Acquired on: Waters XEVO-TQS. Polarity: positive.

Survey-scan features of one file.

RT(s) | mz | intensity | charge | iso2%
128 | 346.664 | 5.3e6 | - | -
128 | 261.281 | 5.2e6 | - | -
128 | 137.047 | 5.2e6 | - | -
128 | 386.923 | 5.2e6 | - | -
128 | 262.881 | 5.1e6 | - | -
131 | 331.239 | 8.5e6 | - | -
131 | 264.609 | 8.3e6 | - | -
131 | 280.674 | 8.3e6 | - | -
131 | 358.569 | 8.2e6 | - | -
131 | 281.187 | 8.2e6 | - | -
131 | 286.883 | 8.2e6 | - | -
131 | 288.739 | 8.1e6 | - | -
131 | 288.803 | 7.9e6 | - | -
131 | 434.863 | 7.9e6 | - | -
131 | 315.237 | 7.9e6 | - | -
131 | 230.814 | 7.8e6 | - | -
131 | 288.163 | 7.8e6 | - | -
131 | 289.123 | 7.8e6 | - | -
131 | 287.971 | 7.8e6 | - | -
131 | 287.779 | 7.7e6 | - | -
131 | 302.116 | 7.6e6 | - | -
131 | 302.692 | 7.6e6 | - | -
131 | 303.012 | 7.5e6 | - | -
131 | 302.884 | 7.5e6 | - | -
131 | 385.451 | 7.5e6 | - | -
131 | 303.076 | 7.5e6 | - | -
131 | 364.073 | 7.5e6 | - | -
131 | 148.696 | 7.4e6 | - | -
131 | 374.826 | 7.4e6 | - | -
131 | 328.998 | 7.3e6 | - | -
131 | 125.078 | 7.2e6 | - | -
131 | 289.059 | 7.2e6 | - | -
131 | 302.820 | 7.1e6 | - | -
131 | 288.035 | 7.1e6 | - | -
131 | 337.959 | 7.0e6 | - | -
131 | 359.273 | 6.9e6 | - | -
131 | 329.766 | 6.9e6 | - | -
131 | 301.924 | 6.8e6 | - | -
131 | 344.808 | 6.7e6 | - | -
131 | 288.227 | 6.7e6 | - | -
131 | 264.545 | 6.7e6 | - | -
131 | 303.140 | 6.6e6 | - | -
131 | 345.064 | 6.6e6 | - | -
131 | 343.976 | 6.6e6 | - | -
131 | 262.817 | 6.4e6 | - | -
131 | 315.877 | 6.3e6 | - | -
131 | 364.201 | 6.3e6 | - | -
131 | 289.763 | 6.3e6 | - | -
131 | 344.616 | 6.3e6 | - | -
131 | 387.115 | 6.1e6 | - | -
131 | 375.210 | 5.9e6 | - | -
131 | 301.796 | 5.9e6 | - | -
131 | 344.744 | 5.9e6 | - | -
131 | 344.680 | 5.8e6 | - | -
131 | 435.183 | 5.7e6 | - | -
131 | 363.625 | 5.7e6 | - | -
131 | 343.911 | 5.7e6 | - | -
131 | 319.014 | 5.6e6 | - | -
131 | 374.506 | 5.5e6 | - | -
131 | 386.859 | 5.2e6 | - | -
131 | 262.753 | 5.2e6 | - | -
134 | 330.662 | 8.3e6 | - | -
134 | 288.995 | 8.3e6 | - | -
134 | 402.092 | 8.2e6 | - | -
134 | 401.644 | 8.1e6 | - | -
134 | 287.075 | 8.0e6 | - | -
134 | 304.932 | 8.0e6 | - | -
134 | 288.931 | 8.0e6 | - | -
134 | 281.250 | 7.8e6 | - | -
134 | 265.313 | 7.7e6 | - | -
134 | 401.580 | 7.6e6 | - | -
134 | 287.907 | 7.6e6 | - | -
134 | 288.867 | 7.5e6 | - | -
134 | 287.139 | 7.5e6 | - | -
134 | 329.894 | 7.4e6 | - | -
134 | 286.627 | 7.4e6 | - | -
134 | 286.819 | 7.4e6 | - | -
134 | 136.407 | 7.1e6 | - | -
134 | 314.533 | 7.1e6 | - | -
134 | 358.505 | 6.9e6 | - | -
134 | 287.651 | 6.8e6 | - | -
134 | 347.176 | 6.8e6 | - | -
134 | 338.215 | 6.7e6 | - | -
134 | 286.691 | 6.7e6 | - | -
134 | 416.685 | 6.6e6 | - | -
134 | 231.134 | 6.6e6 | - | -
134 | 287.715 | 6.4e6 | - | -
134 | 289.187 | 6.4e6 | - | -
134 | 230.622 | 6.0e6 | - | -
134 | 337.767 | 5.9e6 | - | -
134 | 344.936 | 5.9e6 | - | -
134 | 301.732 | 5.7e6 | - | -
134 | 316.837 | 5.6e6 | - | -
134 | 280.546 | 5.6e6 | - | -
134 | 144.728 | 5.4e6 | - | -
137 | 385.515 | 8.3e6 | - | -
137 | 407.981 | 7.5e6 | - | -
137 | 401.516 | 7.4e6 | - | -
137 | 401.708 | 7.3e6 | - | -
153 | 361.961 | 7.7e6 | - | -
153 | 119.894 | 2.8e6 | - | -
156 | 346.408 | 8.0e6 | - | -
156 | 178.010 | 7.1e6 | - | -
156 | 178.202 | 6.0e6 | - | -
156 | 178.074 | 5.9e6 | - | -
156 | 177.818 | 5.5e6 | - | -
156 | 306.213 | 5.5e6 | - | -
156 | 178.266 | 5.0e6 | - | -
156 | 177.754 | 5.0e6 | - | -
156 | 422.958 | 4.1e6 | - | -
156 | 177.946 | 3.9e6 | - | -
156 | 346.984 | 3.8e6 | - | -
156 | 374.314 | 3.7e6 | - | -
156 | 374.442 | 3.6e6 | - | -
156 | 373.930 | 3.6e6 | - | -
156 | 374.122 | 3.3e6 | - | -
156 | 120.150 | 2.9e6 | - | -
156 | 387.947 | 2.9e6 | - | -
156 | 149.272 | 2.8e6 | - | -
156 | 282.787 | 2.7e6 | - | -
156 | 246.688 | 2.6e6 | - | -
159 | 347.816 | 8.1e6 | - | -
159 | 348.456 | 6.4e6 | - | -
159 | 375.722 | 4.0e6 | - | -
159 | 191.067 | 4.0e6 | - | -
159 | 191.195 | 3.2e6 | - | -
159 | 374.250 | 3.1e6 | - | -
159 | 282.851 | 2.9e6 | - | -
159 | 269.986 | 2.7e6 | - | -
159 | 283.043 | 2.4e6 | - | -
163 | 239.071 | 3.2e6 | - | -
163 | 167.129 | 3.1e6 | - | -
163 | 423.150 | 3.0e6 | - | -
163 | 238.751 | 2.9e6 | - | -
163 | 351.016 | 2.9e6 | - | -
163 | 369.834 | 2.5e6 | - | -
166 | 422.190 | 6.6e6 | - | -
166 | 239.135 | 2.8e6 | - | -
166 | 239.263 | 2.8e6 | - | -
169 | 422.126 | 7.8e6 | - | -
169 | 421.998 | 7.4e6 | - | -
169 | 422.062 | 6.9e6 | - | -
169 | 421.742 | 6.2e6 | - | -
169 | 239.199 | 4.7e6 | - | -
169 | 422.510 | 3.6e6 | - | -
169 | 422.382 | 3.5e6 | - | -
169 | 422.638 | 2.7e6 | - | -
169 | 422.574 | 2.5e6 | - | -
169 | 423.214 | 2.4e6 | - | -
172 | 267.873 | 8.4e6 | - | -
172 | 267.809 | 8.1e6 | - | -
172 | 267.681 | 8.1e6 | - | -
172 | 268.193 | 7.9e6 | - | -
172 | 268.129 | 7.9e6 | - | -
172 | 267.745 | 7.5e6 | - | -
172 | 267.617 | 6.7e6 | - | -
172 | 422.318 | 5.1e6 | - | -
172 | 267.553 | 5.1e6 | - | -
172 | 267.489 | 4.1e6 | - | -
172 | 421.486 | 3.6e6 | - | -
172 | 137.175 | 3.4e6 | - | -
172 | 190.683 | 3.0e6 | - | -
172 | 384.875 | 2.2e6 | - | -
175 | 395.180 | 4.7e6 | - | -
175 | 338.023 | 4.3e6 | - | -
175 | 337.895 | 3.5e6 | - | -
175 | 358.633 | 3.3e6 | - | -
175 | 293.859 | 2.9e6 | - | -
175 | 269.730 | 2.7e6 | - | -
178 | 178.586 | 8.3e6 | - | -
178 | 421.806 | 7.1e6 | - | -
178 | 421.550 | 5.8e6 | - | -
178 | 161.817 | 4.9e6 | - | -
178 | 337.959 | 4.9e6 | - | -
178 | 338.279 | 4.4e6 | - | -
178 | 422.894 | 3.7e6 | - | -
178 | 179.354 | 3.5e6 | - | -
178 | 422.766 | 3.3e6 | - | -
178 | 293.988 | 3.1e6 | - | -
178 | 269.922 | 2.9e6 | - | -
178 | 278.882 | 2.9e6 | - | -
178 | 370.026 | 2.8e6 | - | -
182 | 421.870 | 8.4e6 | - | -
182 | 421.678 | 6.4e6 | - | -
182 | 163.993 | 6.2e6 | - | -
182 | 180.570 | 4.4e6 | - | -
182 | 164.121 | 3.0e6 | - | -
182 | 337.767 | 2.8e6 | - | -
182 | 293.796 | 2.8e6 | - | -
185 | 394.796 | 5.1e6 | - | -
185 | 338.471 | 3.7e6 | - | -
185 | 366.697 | 3.3e6 | - | -
185 | 423.022 | 3.0e6 | - | -
185 | 336.615 | 2.9e6 | - | -
185 | 337.831 | 2.8e6 | - | -
185 | 337.703 | 2.7e6 | - | -
188 | 345.640 | 7.9e6 | - | -
188 | 421.614 | 5.5e6 | - | -
188 | 345.512 | 4.6e6 | - | -
188 | 394.604 | 3.8e6 | - | -
188 | 434.799 | 3.0e6 | - | -
188 | 465.905 | 2.8e6 | - | -
188 | 421.422 | 2.7e6 | - | -
188 | 407.021 | 1.8e6 | - | -
191 | 394.924 | 5.7e6 | - | -
191 | 395.052 | 4.8e6 | - | -
191 | 395.308 | 3.0e6 | - | -
191 | 367.017 | 2.3e6 | - | -
194 | 422.254 | 5.9e6 | - | -
194 | 394.668 | 4.5e6 | - | -
194 | 163.865 | 3.7e6 | - | -
194 | 395.372 | 2.7e6 | - | -
197 | 395.116 | 5.6e6 | - | -
197 | 162.009 | 5.1e6 | - | -
197 | 394.732 | 4.6e6 | - | -
197 | 163.737 | 3.9e6 | - | -
201 | 164.185 | 4.1e6 | - | -
201 | 394.540 | 3.7e6 | - | -
201 | 164.249 | 2.8e6 | - | -
204 | 201.884 | 6.3e6 | - | -
204 | 202.076 | 6.1e6 | - | -
207 | 345.832 | 7.5e6 | - | -
207 | 119.318 | 7.1e6 | - | -
207 | 118.613 | 6.9e6 | - | -
207 | 193.564 | 5.3e6 | - | -
207 | 294.052 | 5.2e6 | - | -
207 | 120.214 | 4.8e6 | - | -
210 | 375.082 | 8.4e6 | - | -
210 | 193.820 | 8.3e6 | - | -
210 | 375.146 | 8.2e6 | - | -
210 | 359.593 | 8.1e6 | - | -
210 | 330.727 | 8.1e6 | - | -
210 | 302.820 | 8.0e6 | - | -
210 | 301.988 | 7.9e6 | - | -
210 | 230.942 | 7.8e6 | - | -
210 | 402.028 | 7.8e6 | - | -
210 | 275.106 | 7.7e6 | - | -
210 | 330.982 | 7.5e6 | - | -
210 | 401.964 | 7.4e6 | - | -
210 | 302.756 | 7.3e6 | - | -
210 | 275.042 | 7.2e6 | - | -
210 | 280.995 | 7.2e6 | - | -
210 | 145.048 | 7.1e6 | - | -
210 | 223.774 | 7.1e6 | - | -
210 | 346.024 | 7.1e6 | - | -
210 | 331.047 | 7.1e6 | - | -
210 | 281.058 | 7.0e6 | - | -
210 | 346.088 | 7.0e6 | - | -
210 | 401.836 | 7.0e6 | - | -
210 | 194.268 | 7.0e6 | - | -
210 | 337.063 | 6.9e6 | - | -
210 | 230.814 | 6.9e6 | - | -
210 | 402.156 | 6.8e6 | - | -
210 | 280.866 | 6.7e6 | - | -
210 | 303.140 | 6.7e6 | - | -
210 | 146.712 | 6.5e6 | - | -
210 | 193.628 | 6.3e6 | - | -
210 | 302.116 | 6.1e6 | - | -
210 | 331.174 | 5.8e6 | - | -
210 | 303.588 | 5.8e6 | - | -
210 | 359.529 | 5.8e6 | - | -
210 | 336.807 | 5.8e6 | - | -
210 | 260.897 | 5.6e6 | - | -
210 | 278.882 | 5.6e6 | - | -
210 | 403.052 | 5.6e6 | - | -
210 | 293.924 | 5.4e6 | - | -
210 | 194.332 | 5.2e6 | - | -
210 | 260.833 | 5.2e6 | - | -
210 | 312.101 | 5.2e6 | - | -
210 | 302.180 | 5.1e6 | - | -
210 | 293.796 | 4.8e6 | - | -
210 | 147.032 | 4.7e6 | - | -
210 | 407.789 | 4.5e6 | - | -
210 | 414.765 | 4.4e6 | - | -
210 | 280.546 | 4.3e6 | - | -
213 | 122.326 | 7.8e6 | - | -
213 | 144.536 | 6.9e6 | - | -
213 | 201.820 | 5.4e6 | - | -
213 | 121.558 | 5.1e6 | - | -
213 | 202.332 | 4.7e6 | - | -
213 | 203.036 | 3.7e6 | - | -
216 | 202.012 | 5.5e6 | - | -
219 | 163.865 | 7.7e6 | - | -
219 | 202.268 | 7.4e6 | - | -
219 | 164.057 | 6.9e6 | - | -
219 | 202.204 | 6.7e6 | - | -
219 | 201.948 | 6.3e6 | - | -
219 | 163.737 | 6.0e6 | - | -
219 | 163.993 | 5.6e6 | - | -
219 | 201.756 | 5.4e6 | - | -
223 | 202.140 | 5.9e6 | - | -
223 | 422.254 | 5.6e6 | - | -
223 | 164.121 | 5.5e6 | - | -
223 | 164.249 | 4.0e6 | - | -
223 | 394.540 | 2.7e6 | - | -
226 | 193.691 | 7.5e6 | - | -
229 | 421.870 | 8.2e6 | - | -
232 | 280.930 | 6.9e6 | - | -
232 | 280.802 | 6.7e6 | - | -
232 | 280.674 | 5.8e6 | - | -
232 | 280.995 | 5.7e6 | - | -
232 | 330.854 | 5.5e6 | - | -
232 | 144.472 | 3.7e6 | - | -
235 | 144.920 | 8.0e6 | - | -
235 | 144.664 | 7.4e6 | - | -
235 | 145.112 | 6.2e6 | - | -
235 | 274.594 | 5.8e6 | - | -
235 | 374.442 | 5.5e6 | - | -
238 | 265.249 | 8.3e6 | - | -
238 | 144.792 | 7.6e6 | - | -
238 | 265.313 | 6.0e6 | - | -
238 | 330.598 | 5.9e6 | - | -
238 | 144.600 | 5.9e6 | - | -
238 | 223.710 | 5.6e6 | - | -
238 | 145.176 | 5.0e6 | - | -
238 | 312.037 | 4.1e6 | - | -
242 | 223.966 | 7.2e6 | - | -
242 | 329.958 | 6.0e6 | - | -
242 | 337.127 | 5.7e6 | - | -
242 | 316.005 | 5.6e6 | - | -
242 | 224.222 | 5.6e6 | - | -
242 | 408.173 | 5.3e6 | - | -
242 | 394.668 | 4.4e6 | - | -
242 | 261.217 | 4.2e6 | - | -
245 | 144.728 | 7.8e6 | - | -
245 | 274.914 | 7.3e6 | - | -
245 | 144.856 | 7.2e6 | - | -
245 | 190.811 | 7.1e6 | - | -
245 | 457.009 | 6.2e6 | - | -
245 | 119.766 | 5.7e6 | - | -
245 | 351.080 | 5.3e6 | - | -
245 | 280.610 | 4.9e6 | - | -
245 | 394.604 | 4.5e6 | - | -
248 | 149.016 | 8.4e6 | - | -
248 | 288.995 | 8.2e6 | - | -
248 | 289.187 | 8.0e6 | - | -
248 | 120.022 | 6.6e6 | - | -
248 | 350.120 | 6.5e6 | - | -
248 | 302.692 | 6.2e6 | - | -
248 | 286.691 | 6.2e6 | - | -
248 | 386.347 | 6.2e6 | - | -
248 | 302.884 | 5.9e6 | - | -
248 | 387.051 | 5.9e6 | - | -
248 | 288.547 | 5.8e6 | - | -
248 | 301.732 | 5.7e6 | - | -
248 | 330.790 | 5.6e6 | - | -
248 | 336.743 | 5.5e6 | - | -
248 | 261.025 | 5.4e6 | - | -
248 | 274.658 | 5.4e6 | - | -
248 | 262.945 | 4.8e6 | - | -
251 | 346.024 | 8.4e6 | - | -
251 | 385.515 | 8.3e6 | - | -
251 | 401.772 | 8.3e6 | - | -
251 | 135.511 | 8.1e6 | - | -
251 | 385.451 | 8.1e6 | - | -
251 | 287.715 | 8.0e6 | - | -
251 | 402.092 | 8.0e6 | - | -
251 | 375.210 | 7.9e6 | - | -
251 | 401.580 | 7.4e6 | - | -
251 | 446.000 | 7.3e6 | - | -
251 | 369.706 | 7.3e6 | - | -
251 | 374.506 | 7.2e6 | - | -
251 | 144.984 | 7.2e6 | - | -
251 | 456.817 | 7.2e6 | - | -
251 | 287.075 | 7.2e6 | - | -
251 | 119.894 | 7.2e6 | - | -
251 | 401.708 | 7.2e6 | - | -
251 | 349.992 | 7.0e6 | - | -
251 | 191.003 | 6.9e6 | - | -
251 | 349.928 | 6.7e6 | - | -
251 | 445.808 | 6.5e6 | - | -
251 | 359.529 | 6.3e6 | - | -
251 | 349.800 | 6.2e6 | - | -
251 | 445.872 | 6.2e6 | - | -
251 | 350.056 | 6.1e6 | - | -
251 | 136.343 | 6.1e6 | - | -
251 | 386.731 | 6.1e6 | - | -
251 | 274.722 | 6.1e6 | - | -
251 | 386.987 | 6.0e6 | - | -
251 | 457.073 | 5.9e6 | - | -
251 | 349.864 | 5.9e6 | - | -
251 | 119.830 | 5.8e6 | - | -
251 | 302.948 | 5.8e6 | - | -
251 | 350.824 | 5.8e6 | - | -
251 | 407.853 | 5.8e6 | - | -
251 | 225.822 | 5.7e6 | - | -
251 | 457.137 | 5.6e6 | - | -
251 | 386.795 | 5.6e6 | - | -
251 | 350.184 | 5.6e6 | - | -
251 | 457.201 | 5.4e6 | - | -
251 | 247.264 | 5.4e6 | - | -
251 | 456.561 | 5.3e6 | - | -
251 | 225.950 | 5.2e6 | - | -
251 | 386.923 | 5.1e6 | - | -
251 | 275.234 | 5.1e6 | - | -
251 | 407.917 | 5.1e6 | - | -
251 | 407.789 | 5.0e6 | - | -
251 | 445.616 | 5.0e6 | - | -
251 | 262.881 | 4.9e6 | - | -
251 | 260.641 | 4.9e6 | - | -
